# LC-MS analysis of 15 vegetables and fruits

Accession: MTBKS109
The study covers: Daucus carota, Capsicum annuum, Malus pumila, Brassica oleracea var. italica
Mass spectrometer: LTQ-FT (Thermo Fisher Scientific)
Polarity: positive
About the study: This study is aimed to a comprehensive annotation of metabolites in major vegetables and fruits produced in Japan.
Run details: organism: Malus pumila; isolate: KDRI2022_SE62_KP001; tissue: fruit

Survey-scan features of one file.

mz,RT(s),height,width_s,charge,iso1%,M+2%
839.171,1584,1.4e4,100,-,-,-
441.031,1584,1.2e4,47,-,-,-
750.205,1587,3.5e4,584,-,-,-
959.692,1587,1.7e4,35,-,-,-
846.072,1587,1.6e4,93,-,-,-
562.071,1592,1.3e4,54,-,-,-
1124.124,1607,1.4e4,37,-,-,-
562.955,1620,1.5e4,37,-,-,-
460.737,1620,1.5e4,63,-,-,-
964.825,1624,2.8e4,54,-,-,-
613.692,1624,2.6e4,408,-,-,-
287.220,1624,7.9e3,78,-,-,-
172.169,1629,9.1e3,93,-,-,-
321.014,1644,1.1e4,138,-,-,-
274.006,1649,1.0e4,210,-,-,-
670.707,1655,1.4e4,51,-,-,-
199.988,1665,7.0e3,84,-,-,-
676.392,1670,6.7e3,46,-,-,-
749.420,1690,9.5e3,89,-,-,-
747.088,1695,2.9e4,132,-,-,-
402.232,1700,2.6e4,35,-,-,-
390.139,1700,2.2e4,45,-,-,-
592.199,1700,1.0e4,30,-,-,-
962.246,1705,2.0e4,33,-,-,-
867.212,1715,1.5e4,43,-,-,-
372.186,1715,1.4e4,24,-,-,-
592.866,1719,8.5e3,34,-,-,-
1127.632,1723,1.1e4,26,-,-,-
847.074,1728,1.5e4,35,-,-,-
385.092,1732,3.1e4,270,-,-,-
289.091,1744,2.2e4,36,-,-,-
967.416,1744,1.8e4,45,-,-,-
307.102,1750,1.9e4,50,-,-,-
751.772,1755,1.4e4,158,-,-,-
610.567,1759,2.1e4,388,-,-,-
1124.105,1764,1.4e4,47,-,-,-
839.168,1764,1.1e4,49,-,-,-
392.094,1769,3.5e4,18,-,-,-
342.139,1769,1.9e4,37,-,-,-
408.069,1769,1.7e4,33,-,-,-
741.198,1781,3.5e4,27,-,-,-
670.710,1781,1.2e4,34,-,-,-
1127.638,1786,1.4e4,47,-,-,-
199.988,1786,8.1e3,47,-,-,-
594.152,1802,3.2e4,29,-,-,-
748.643,1802,2.7e4,100,-,-,-
964.823,1802,2.6e4,159,-,-,-
592.528,1802,1.4e4,71,-,-,-
446.260,1806,1.9e4,24,-,-,-
287.222,1806,7.9e3,77,-,-,-
747.091,1811,3.2e4,148,-,-,-
825.101,1811,2.6e4,24,1,83,-
967.412,1815,1.9e4,88,-,-,-
418.227,1815,1.6e4,24,-,-,-
1105.693,1815,1.3e4,38,-,-,-
242.099,1820,2.9e4,24,-,-,-
962.243,1820,2.3e4,148,-,-,-
614.303,1825,3.3e4,28,-,-,-
577.134,1830,2.0e4,38,-,-,-
289.091,1830,5.7e3,29,-,-,-
440.134,1854,3.4e4,34,-,-,-
355.099,1854,2.0e4,20,-,-,-
771.176,1854,5.5e3,25,-,-,-
959.677,1859,1.4e4,58,-,-,-
562.955,1859,1.1e4,43,-,-,-
227.982,1859,6.8e3,73,-,-,-
392.288,1864,1.1e4,72,-,-,-
839.169,1869,1.2e4,80,-,-,-
751.769,1869,1.1e4,34,-,-,-
1120.615,1883,1.4e4,28,-,-,-
353.062,1888,2.5e4,33,-,-,-
786.205,1888,1.2e4,28,-,-,-
289.093,1888,6.5e3,61,-,-,-
843.097,1892,2.5e4,101,-,-,-
670.711,1892,1.1e4,81,-,-,-
502.119,1897,1.5e4,32,-,-,-
289.070,1907,1.5e4,23,-,-,-
430.116,1916,3.0e4,22,-,-,-
1000.224,1916,2.1e4,42,-,-,-
435.182,1916,1.8e4,17,-,-,-
350.090,1916,1.4e4,23,-,-,-
959.688,1920,1.4e4,141,-,-,-
287.221,1920,1.1e4,155,-,-,-
501.619,1925,3.0e4,71,-,-,-
846.059,1945,1.5e4,30,-,-,-
440.133,1950,2.2e4,25,-,-,-
589.269,1955,2.5e4,15,-,-,-
613.694,1955,1.6e4,56,-,-,-
321.118,1960,1.5e4,25,-,-,-
292.061,1965,8.1e3,41,-,-,-
289.094,1965,4.6e3,31,-,-,-
391.284,1970,3.5e4,2415,-,-,-
846.077,1975,1.3e4,30,-,-,-
437.345,1975,9.7e3,89,-,-,-
290.076,1975,8.2e3,84,-,-,-
387.161,1991,1.9e4,20,-,-,-
403.137,1991,1.3e4,20,-,-,-
453.139,1995,2.3e4,36,-,-,-
410.089,2000,1.1e4,17,-,-,-
207.159,2003,1.3e4,27,-,-,-
562.951,2003,1.3e4,32,-,-,-
847.060,2003,1.0e4,32,-,-,-
321.014,2003,8.0e3,102,-,-,-
845.078,2003,6.5e3,33,-,-,-
492.225,2008,2.9e4,28,-,-,-
839.163,2013,1.1e4,57,-,-,-
386.202,2018,1.9e4,19,-,-,-
690.206,2023,1.7e4,39,-,-,-
959.675,2023,1.6e4,89,-,-,-
392.286,2023,9.6e3,103,-,-,-
199.030,2023,9.3e3,39,-,-,-
751.768,2027,1.3e4,173,-,-,-
499.143,2036,3.3e4,30,-,-,-
539.138,2036,2.0e4,30,-,-,-
883.203,2036,1.9e4,45,-,-,-
517.154,2036,1.6e4,49,-,-,-
266.232,2036,1.2e4,377,-,-,-
675.134,2042,3.2e4,22,-,-,-
613.692,2042,1.5e4,124,-,-,-
453.138,2052,3.2e4,29,-,-,-
846.078,2058,1.1e4,151,-,-,-
227.982,2058,8.0e3,49,-,-,-
967.422,2063,1.6e4,159,-,-,-
575.117,2063,1.4e4,43,-,-,-
1175.326,2068,1.6e4,27,-,-,-
427.102,2068,1.4e4,31,-,-,-
832.241,2072,3.0e4,18,-,-,-
843.097,2085,2.6e4,139,-,-,-
964.826,2085,2.6e4,259,-,-,-
674.483,2085,2.0e4,284,-,-,-
610.573,2085,1.5e4,39,-,-,-
577.133,2089,3.5e4,61,-,-,-
578.138,2089,2.2e4,31,-,-,-
1158.296,2089,2.2e4,46,-,-,-
485.238,2094,2.1e4,17,-,-,-
747.089,2098,2.9e4,164,-,-,-
367.078,2098,2.7e4,38,-,-,-
741.201,2098,2.6e4,33,-,-,-
748.643,2098,2.4e4,91,-,-,-
959.675,2098,1.6e4,40,-,-,-
1016.254,2105,2.1e4,30,-,-,-
199.029,2105,8.5e3,39,-,-,-
562.269,2109,2.9e4,18,-,-,-
377.084,2109,1.4e4,25,-,-,-
384.186,2109,1.4e4,16,-,-,-
868.210,2114,2.7e4,31,-,-,-
279.160,2114,6.1e3,39,-,-,-
476.212,2119,2.6e4,23,-,-,-
319.151,2119,2.6e4,27,-,-,-
751.762,2125,9.6e3,31,-,-,-
594.268,2129,1.2e4,45,-,-,-
199.987,2129,9.3e3,339,-,-,-
362.180,2131,1.7e4,12,-,-,-
367.136,2131,1.2e4,19,-,-,-
1018.263,2134,2.4e4,34,-,-,-
409.160,2137,2.1e4,23,-,-,-
615.792,2137,2.1e4,372,-,-,-
383.190,2139,3.1e4,17,-,-,-
936.270,2139,1.6e4,14,-,-,-
309.118,2139,1.3e4,17,-,-,-
392.287,2139,1.2e4,138,-,-,-
292.060,2144,8.0e3,94,-,-,-
397.089,2148,3.1e4,21,-,-,-
866.198,2148,1.9e4,89,2,62,-
553.189,2158,2.1e4,15,-,-,-
287.220,2158,5.6e3,22,-,-,-
398.201,2160,3.1e4,22,-,-,-
435.183,2163,2.2e4,13,-,-,-
395.132,2163,1.9e4,22,-,-,-
408.180,2166,2.1e4,18,-,-,-
675.137,2166,1.2e4,34,-,-,-
467.117,2170,1.7e4,18,-,-,-
305.065,2174,3.2e4,25,-,-,-
611.604,2174,1.1e4,30,-,-,-
839.171,2179,1.1e4,39,-,-,-
349.088,2187,1.1e4,20,-,-,-
722.172,2194,2.4e4,31,2,92,-
360.144,2194,1.6e4,25,-,-,-
1158.270,2194,1.4e4,37,-,-,-
1010.243,2194,1.4e4,31,2,102,-
1443.335,2198,3.2e4,44,1,81,-
339.107,2209,1.8e4,20,-,-,-
287.221,2209,6.5e3,27,-,-,-
562.952,2226,2.5e4,22,-,-,-
355.196,2226,1.8e4,21,-,-,-
294.264,2226,1.7e4,26,-,-,-
393.057,2230,3.0e4,39,-,-,-
753.160,2235,3.3e4,35,-,-,-
670.708,2235,3.2e4,48,-,-,-
355.161,2235,3.0e4,25,-,-,-
495.041,2235,2.3e4,25,-,-,-
750.998,2235,2.2e4,40,-,-,-
610.563,2239,3.0e4,95,-,-,-
611.603,2239,3.0e4,27,-,-,-
416.153,2239,2.8e4,25,-,-,-
750.985,2239,2.5e4,67,-,-,-
1127.647,2243,2.8e4,66,-,-,-
676.597,2243,2.7e4,71,-,-,-
1105.803,2243,2.2e4,52,-,-,-
1443.345,2258,2.8e4,19,-,-,-
